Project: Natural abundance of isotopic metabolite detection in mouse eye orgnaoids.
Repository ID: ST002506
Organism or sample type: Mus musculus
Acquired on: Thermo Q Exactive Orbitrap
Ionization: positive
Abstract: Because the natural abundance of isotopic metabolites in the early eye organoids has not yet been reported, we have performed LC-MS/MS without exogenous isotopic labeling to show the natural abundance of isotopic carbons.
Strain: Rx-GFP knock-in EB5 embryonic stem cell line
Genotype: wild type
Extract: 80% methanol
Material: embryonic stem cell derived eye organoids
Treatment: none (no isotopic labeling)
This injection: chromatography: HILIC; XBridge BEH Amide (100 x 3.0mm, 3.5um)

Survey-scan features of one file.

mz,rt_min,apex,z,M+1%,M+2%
183.1222,5.01,5.5e4,-,-,-
164.1203,5.01,3.8e4,-,-,-
219.1794,5.04,5.1e5,-,-,-
205.1638,5.04,2.3e5,-,-,-
67.0417,5.04,1.6e5,-,-,-
132.0966,5.04,9.6e4,-,-,-
158.0994,5.04,6.8e4,-,-,-
213.1601,5.04,5.3e4,-,-,-
202.1637,5.04,5.0e4,-,-,-
105.0923,5.04,4.9e4,-,-,-
153.1124,5.04,4.7e4,-,-,-
284.3303,5.04,4.7e4,-,-,-
172.0965,5.04,4.0e4,-,-,-
278.9511,5.04,3.9e4,-,-,-
157.1331,5.04,3.8e4,-,-,-
129.0841,5.04,3.6e4,-,-,-
95.0602,5.07,6.1e5,-,-,-
207.1586,5.07,1.8e5,-,-,-
224.1851,5.07,1.3e5,-,-,-
84.0573,5.07,9.0e4,-,-,-
235.1740,5.07,6.9e4,-,-,-
187.1449,5.07,5.9e4,-,-,-
267.1270,5.07,5.6e4,-,-,-
115.1049,5.07,5.1e4,-,-,-
193.0967,5.07,3.9e4,-,-,-
170.0705,5.09,1.7e5,-,-,-
131.0913,5.09,1.5e5,-,-,-
228.1795,5.09,1.4e5,-,-,-
207.0806,5.09,7.5e4,-,-,-
214.1333,5.09,6.0e4,-,-,-
206.1307,5.09,6.0e4,-,-,-
162.1128,5.09,4.8e4,-,-,-
188.1281,5.09,4.6e4,-,-,-
259.1282,5.09,3.8e4,-,-,-
170.0728,5.12,4.2e5,-,-,-
132.9870,5.12,2.6e5,-,-,-
124.0755,5.12,1.4e5,-,-,-
170.1111,5.12,1.0e5,-,-,-
268.9979,5.12,8.2e4,-,-,-
114.0628,5.12,7.1e4,-,-,-
225.1696,5.12,6.7e4,-,-,-
166.0973,5.12,5.3e4,-,-,-
175.1164,5.12,4.9e4,-,-,-
203.1301,5.12,4.0e4,-,-,-
182.0922,5.12,4.0e4,-,-,-
160.1151,5.15,5.0e5,-,-,-
190.1269,5.15,4.4e5,-,-,-
214.1640,5.15,1.4e5,-,-,-
730.5350,5.15,1.1e5,1,56,-
782.5641,5.15,1.1e5,-,-,-
202.1172,5.15,7.9e4,-,-,-
185.1102,5.15,7.0e4,-,-,-
716.5185,5.15,7.0e4,-,-,-
363.2189,5.15,7.0e4,-,-,-
780.5474,5.15,6.7e4,-,-,-
136.0480,5.15,6.6e4,-,-,-
234.0217,5.15,6.3e4,-,-,-
750.5369,5.15,5.9e4,-,-,-
772.5780,5.15,5.3e4,-,-,-
231.1526,5.15,5.1e4,-,-,-
123.0608,5.15,5.0e4,-,-,-
766.5331,5.15,5.0e4,-,-,-
186.1127,5.15,4.5e4,-,-,-
718.5331,5.15,4.4e4,-,-,-
809.5822,5.15,4.3e4,-,-,-
144.9818,5.15,4.2e4,-,-,-
732.5504,5.18,5.4e5,1,49,17
192.0627,5.18,5.3e5,-,-,-
347.1396,5.18,4.7e5,-,-,-
146.0186,5.18,4.5e5,-,-,-
758.5651,5.18,4.1e5,1,47,-
79.9896,5.18,4.1e5,-,-,-
186.9949,5.18,3.9e5,-,-,-
96.9217,5.18,3.8e5,-,-,-
80.9478,5.18,2.7e5,-,-,-
202.9689,5.18,2.7e5,-,-,-
95.0437,5.18,2.3e5,-,-,-
148.9608,5.18,1.7e5,-,-,-
704.5193,5.18,1.6e5,1,48,-
706.5346,5.18,1.6e5,1,45,-
102.0337,5.18,1.6e5,-,-,-
208.0366,5.18,1.5e5,-,-,-
282.1905,5.18,1.4e5,-,-,-
218.9427,5.18,1.2e5,-,-,-
98.9185,5.18,1.2e5,-,-,-
179.1391,5.18,1.2e5,-,-,-
208.1150,5.18,1.2e5,-,-,-
744.5487,5.18,1.2e5,1,45,-
94.5466,5.18,1.1e5,-,-,-
172.1263,5.18,1.1e5,-,-,-
678.5035,5.18,1.1e5,-,-,-
217.1638,5.18,1.0e5,-,-,-
114.8925,5.18,1.0e5,-,-,-
82.9448,5.18,8.5e4,-,-,-
112.0868,5.18,7.7e4,-,-,-
756.5488,5.18,7.6e4,-,-,-
164.9349,5.18,7.6e4,-,-,-
73.5316,5.18,7.4e4,-,-,-
150.9765,5.18,7.2e4,-,-,-
189.1234,5.18,6.9e4,-,-,-
121.9742,5.18,6.2e4,-,-,-
742.5346,5.18,5.2e4,-,-,-
218.1759,5.18,5.1e4,-,-,-
170.1546,5.18,5.0e4,-,-,-
122.0711,5.18,4.9e4,-,-,-
300.9454,5.18,4.7e4,-,-,-
772.6148,5.18,4.4e4,-,-,-
136.9399,5.20,3.8e5,-,-,-
114.5582,5.20,1.5e5,-,-,-
182.1283,5.20,1.5e5,-,-,-
148.0965,5.20,1.5e5,-,-,-
194.1583,5.20,1.3e5,-,-,-
284.9717,5.20,1.2e5,-,-,-
135.0026,5.20,1.1e5,-,-,-
111.0551,5.20,1.0e5,-,-,-
172.0880,5.20,9.1e4,-,-,-
138.9381,5.20,5.9e4,-,-,-
654.3289,5.20,5.0e4,-,-,-
251.1789,5.20,3.6e4,-,-,-
170.0868,5.23,2.3e5,-,-,-
258.2788,5.23,4.6e4,-,-,-
249.1341,5.26,2.5e5,-,-,-
177.1324,5.26,1.5e5,-,-,-
79.0290,5.26,1.5e5,-,-,-
132.0841,5.26,1.0e5,-,-,-
195.1127,5.26,7.9e4,-,-,-
170.0929,5.26,7.7e4,-,-,-
754.5318,5.26,6.4e4,-,-,-
85.0759,5.26,5.9e4,-,-,-
154.1328,5.26,5.2e4,-,-,-
193.0661,5.26,4.9e4,-,-,-
149.0820,5.26,4.7e4,-,-,-
264.9751,5.26,4.5e4,-,-,-
445.2321,5.26,4.3e4,-,-,-
180.1016,5.26,3.8e4,-,-,-
129.0841,5.26,3.8e4,-,-,-
312.3616,5.29,5.8e5,1,19,-
134.0598,5.29,4.1e5,-,-,-
340.3927,5.29,2.5e5,1,26,-
171.0781,5.29,2.1e5,-,-,-
169.1153,5.29,1.4e5,-,-,-
332.3302,5.29,1.3e5,-,-,-
236.1600,5.29,1.1e5,-,-,-
218.1581,5.29,1.0e5,-,-,-
132.0975,5.29,9.0e4,-,-,-
205.1548,5.29,8.2e4,-,-,-
344.9799,5.29,6.9e4,-,-,-
241.1738,5.29,6.8e4,-,-,-
101.0709,5.29,6.3e4,-,-,-
186.1691,5.29,6.1e4,-,-,-
211.1541,5.29,6.1e4,-,-,-
122.9642,5.29,5.0e4,-,-,-
193.0457,5.29,4.5e4,-,-,-
116.0746,5.29,4.3e4,-,-,-
175.1435,5.29,4.2e4,-,-,-
118.0904,5.29,4.2e4,-,-,-
156.0767,5.29,4.0e4,-,-,-
249.1631,5.29,4.0e4,-,-,-
788.5399,5.32,1.7e5,1,52,-
170.0641,5.32,8.9e4,-,-,-
284.3308,5.32,8.4e4,-,-,-
790.5554,5.32,8.0e4,-,-,-
563.2634,5.32,8.0e4,-,-,-
114.0619,5.32,7.5e4,-,-,-
170.0992,5.32,7.4e4,-,-,-
170.1044,5.32,6.0e4,-,-,-
169.1334,5.32,5.2e4,-,-,-
185.1384,5.32,4.9e4,-,-,-
170.0553,5.32,4.7e4,-,-,-
193.0966,5.32,4.1e4,-,-,-
203.1393,5.32,4.0e4,-,-,-
170.0735,5.34,4.8e5,-,-,-
206.0270,5.34,4.0e5,1,10,18
262.9771,5.34,2.3e5,-,-,-
94.5453,5.34,1.8e5,-,-,-
394.2067,5.34,1.7e5,-,-,-
123.0402,5.34,1.5e5,-,-,-
252.0711,5.34,7.9e4,-,-,-
185.0584,5.34,7.2e4,-,-,-
703.5705,5.34,6.7e4,-,-,-
762.5227,5.34,5.7e4,-,-,-
165.0433,5.34,5.7e4,-,-,-
125.0246,5.34,4.9e4,-,-,-
249.0010,5.34,4.8e4,-,-,-
173.1468,5.34,4.2e4,-,-,-
186.2212,5.37,1.5e5,-,-,-
307.0617,5.37,1.3e5,-,-,-
880.5862,5.37,1.0e5,1,63,-
167.0548,5.37,8.5e4,-,-,-
331.2040,5.37,7.4e4,-,-,-
184.0618,5.37,7.3e4,-,-,-
123.0598,5.37,6.7e4,-,-,-
168.0517,5.37,6.4e4,-,-,-
126.0214,5.37,6.0e4,-,-,-
362.2345,5.37,5.8e4,-,-,-
158.0807,5.37,4.6e4,-,-,-
207.0610,5.37,4.2e4,-,-,-
105.0923,5.37,3.4e4,-,-,-
197.0003,5.40,1.1e5,-,-,-
170.0904,5.46,2.0e5,-,-,-
466.3279,5.54,5.5e4,-,-,-
552.4015,5.57,3.3e4,-,-,-
222.0545,5.63,1.9e5,-,-,-
524.3704,5.63,1.6e5,1,28,-
522.3544,5.63,1.6e5,1,27,-
184.0564,5.63,1.0e5,-,-,-
464.3124,5.63,4.9e4,-,-,-
438.2968,5.63,4.3e4,-,-,-
309.0589,5.63,4.2e4,-,-,-
253.2382,5.69,6.2e4,-,-,-
158.1650,5.71,3.4e5,1,11,-
496.3387,5.71,3.2e5,1,26,-
129.1384,5.71,3.1e5,-,-,-
480.3074,5.71,2.3e5,1,20,-
104.1068,5.71,2.1e5,-,-,-
303.1197,5.71,2.0e5,-,-,-
302.3047,5.71,1.3e5,-,-,-
222.0048,5.71,1.1e5,-,-,-
482.3236,5.71,8.6e4,-,-,-
112.1120,5.71,6.7e4,-,-,-
144.9271,5.71,5.6e4,-,-,-
502.2910,5.71,5.4e4,-,-,-
78.9556,5.71,5.1e4,-,-,-
132.0975,5.71,4.9e4,-,-,-
101.0707,5.71,4.9e4,-,-,-
118.0904,5.71,3.9e4,-,-,-
518.3204,5.71,3.9e4,-,-,-
201.1519,5.71,3.5e4,-,-,-
202.1638,5.71,3.5e4,-,-,-
156.1490,5.71,3.4e4,-,-,-
279.2537,5.71,3.3e4,-,-,-
494.3228,5.71,3.1e4,-,-,-
468.3072,5.80,4.5e4,-,-,-
208.1537,5.83,3.3e5,-,-,-
247.0034,5.83,3.2e5,-,-,-
246.2422,5.83,2.2e5,-,-,-
247.1660,5.83,2.0e5,-,-,-
314.1279,5.83,1.2e5,-,-,-
155.1541,5.83,7.3e4,-,-,-
329.0060,5.83,6.6e4,-,-,-
182.1113,5.83,6.6e4,-,-,-
278.1396,5.83,6.2e4,-,-,-
348.0380,5.83,6.0e4,-,-,-
308.0630,5.83,5.7e4,-,-,-
116.1082,5.83,5.5e4,-,-,-
122.0711,5.83,4.4e4,-,-,-
192.0872,5.83,4.3e4,-,-,-
206.1308,5.83,4.2e4,-,-,-
167.1022,5.83,4.0e4,-,-,-
175.1167,5.83,3.8e4,-,-,-
239.1751,5.83,3.5e4,-,-,-
174.1484,5.83,3.1e4,-,-,-
214.1335,5.83,2.9e4,-,-,-
165.0578,5.86,3.8e4,-,-,-
121.9742,5.89,4.6e4,-,-,-
200.0226,5.89,4.2e4,-,-,-
241.0490,5.89,3.3e4,-,-,-
132.1084,5.89,3.2e4,-,-,-
207.0609,5.89,2.5e4,-,-,-
112.8956,5.92,2.8e5,-,-,-
167.0998,5.92,9.1e4,-,-,-
98.9185,5.92,8.7e4,-,-,-
114.8925,5.92,8.6e4,-,-,-
167.0983,5.92,6.1e4,-,-,-
170.0948,5.92,4.1e4,-,-,-
124.0868,5.95,2.5e5,-,-,-
168.0899,5.95,2.1e5,-,-,-
198.9646,5.95,1.2e5,-,-,-
139.0975,5.95,1.2e5,-,-,-
218.1747,5.95,1.1e5,-,-,-
120.0554,5.95,9.7e4,-,-,-
175.0861,5.95,5.7e4,-,-,-
171.1409,5.95,4.8e4,-,-,-
150.0547,5.95,4.6e4,-,-,-
164.1204,5.95,3.7e4,-,-,-
183.0330,5.95,3.6e4,-,-,-
134.0711,5.95,3.6e4,-,-,-
172.0964,5.95,2.7e4,-,-,-
127.0775,5.95,2.6e4,-,-,-
214.9381,6.00,2.8e4,-,-,-
200.9618,6.03,8.0e4,-,-,-
129.0840,6.06,2.2e4,-,-,-
141.0061,6.09,1.2e5,-,-,-
154.1222,6.09,5.6e4,-,-,-
153.1383,6.09,5.4e4,-,-,-
118.0816,6.09,4.3e4,-,-,-
142.1236,6.09,3.4e4,-,-,-
105.1013,6.09,3.4e4,-,-,-
231.1525,6.09,3.2e4,-,-,-
180.1012,6.09,3.0e4,-,-,-
102.0927,6.09,2.8e4,-,-,-
193.1271,6.09,2.5e4,-,-,-
142.1588,6.12,1.3e5,-,-,-
132.1306,6.12,8.8e4,-,-,-
143.0034,6.12,4.8e4,-,-,-
126.0911,6.12,3.2e4,-,-,-
96.9216,6.15,3.9e5,-,-,-
80.9478,6.15,3.1e5,-,-,-
184.0299,6.15,1.3e5,-,-,-
82.9448,6.15,1.1e5,-,-,-
131.0912,6.15,1.1e5,-,-,-
168.0653,6.15,7.8e4,-,-,-
123.0597,6.15,5.9e4,-,-,-
118.0898,6.15,3.8e4,-,-,-
75.0552,6.15,2.8e4,-,-,-
219.1238,6.15,2.4e4,-,-,-
182.0326,6.18,3.3e5,-,-,-
526.3127,6.18,2.0e5,-,-,-
237.1341,6.18,1.3e5,-,-,-
190.1433,6.18,7.5e4,-,-,-
115.1228,6.18,5.6e4,-,-,-
245.1859,6.18,3.7e4,-,-,-
256.1748,6.18,3.4e4,-,-,-
117.0841,6.18,3.3e4,-,-,-
226.2161,6.18,2.7e4,-,-,-
135.0744,6.18,2.5e4,-,-,-
524.2969,6.21,8.8e4,-,-,-
92.0615,6.24,1.5e5,-,-,-
131.0912,6.24,1.2e5,-,-,-
150.1023,6.24,6.2e4,-,-,-
209.9868,6.27,5.8e4,-,-,-
601.3332,6.32,4.1e4,-,-,-
154.1055,6.32,3.9e4,-,-,-
198.0103,6.35,2.2e5,-,-,-
733.9933,6.35,1.0e5,-,-,-
718.0183,6.35,8.8e4,-,-,-
599.3177,6.35,7.4e4,-,-,-
200.0073,6.35,7.4e4,-,-,-
720.0154,6.35,7.0e4,-,-,-
716.0214,6.35,6.6e4,-,-,-
737.9873,6.35,4.7e4,-,-,-
729.9987,6.35,4.2e4,-,-,-
187.1169,6.35,3.9e4,-,-,-
714.0246,6.35,3.7e4,-,-,-
183.1490,6.35,3.3e4,-,-,-
156.9837,6.38,1.5e5,-,-,-
123.0513,6.38,6.4e4,-,-,-
158.9807,6.38,4.2e4,-,-,-
168.0764,6.38,3.2e4,-,-,-
109.0759,6.38,2.9e4,-,-,-
197.1030,6.44,8.3e4,-,-,-
164.9595,6.44,5.5e4,-,-,-
75.0634,6.44,4.8e4,-,-,-
168.9603,6.44,4.3e4,-,-,-
261.0689,6.44,4.3e4,-,-,-
98.0599,6.44,4.2e4,-,-,-
343.0048,6.44,3.8e4,-,-,-
150.0771,6.44,3.0e4,-,-,-
285.0463,6.47,2.2e5,-,-,-
140.1067,6.47,2.0e5,-,-,-
132.0964,6.47,1.3e5,-,-,-
731.9965,6.47,8.3e4,-,-,-
130.0650,6.47,8.2e4,-,-,-
195.0098,6.47,7.1e4,-,-,-
166.9566,6.47,6.7e4,-,-,-
114.0628,6.47,6.6e4,-,-,-
116.0747,6.47,5.4e4,-,-,-
138.0427,6.47,4.6e4,-,-,-
175.0898,6.47,3.0e4,-,-,-
177.0431,6.50,5.9e5,-,-,-
179.0402,6.50,5.2e5,-,-,-
181.0371,6.50,1.4e5,-,-,-
287.0433,6.50,1.4e5,-,-,-
283.0493,6.50,1.3e5,-,-,-
141.0657,6.50,6.7e4,-,-,-
580.2702,6.53,2.3e5,1,29,-
77.0721,6.53,7.3e4,-,-,-
118.0774,6.55,2.3e5,-,-,-
126.0660,6.55,1.3e5,-,-,-
118.0903,6.55,5.6e4,-,-,-
159.1226,6.55,5.5e4,-,-,-
101.0707,6.55,4.9e4,-,-,-
131.1081,6.55,4.8e4,-,-,-
143.0998,6.55,4.8e4,-,-,-
206.1480,6.55,4.2e4,-,-,-
211.1541,6.55,4.2e4,-,-,-
129.0841,6.55,3.5e4,-,-,-
141.0849,6.55,3.2e4,-,-,-
196.0065,6.58,5.6e5,-,-,-
152.9828,6.58,3.4e5,-,-,-
154.9799,6.58,2.6e5,-,-,-
377.1446,6.58,2.0e5,1,18,-
92.0615,6.58,1.9e5,-,-,-
198.0037,6.58,1.2e5,-,-,-
174.0546,6.58,1.0e5,-,-,-
735.9905,6.58,8.1e4,-,-,-
207.9831,6.58,6.6e4,-,-,-
114.0620,6.58,6.6e4,-,-,-
116.0741,6.58,5.6e4,-,-,-
186.1066,6.58,5.4e4,-,-,-
149.0708,6.58,5.1e4,-,-,-
230.1953,6.58,4.9e4,-,-,-
140.0704,6.58,4.7e4,-,-,-
79.0060,6.58,4.7e4,-,-,-
722.0138,6.58,4.6e4,-,-,-
211.9838,6.58,4.4e4,-,-,-
157.1333,6.58,4.0e4,-,-,-
275.1418,6.58,3.9e4,-,-,-
78.0459,6.58,3.6e4,-,-,-
145.1519,6.58,3.4e4,-,-,-
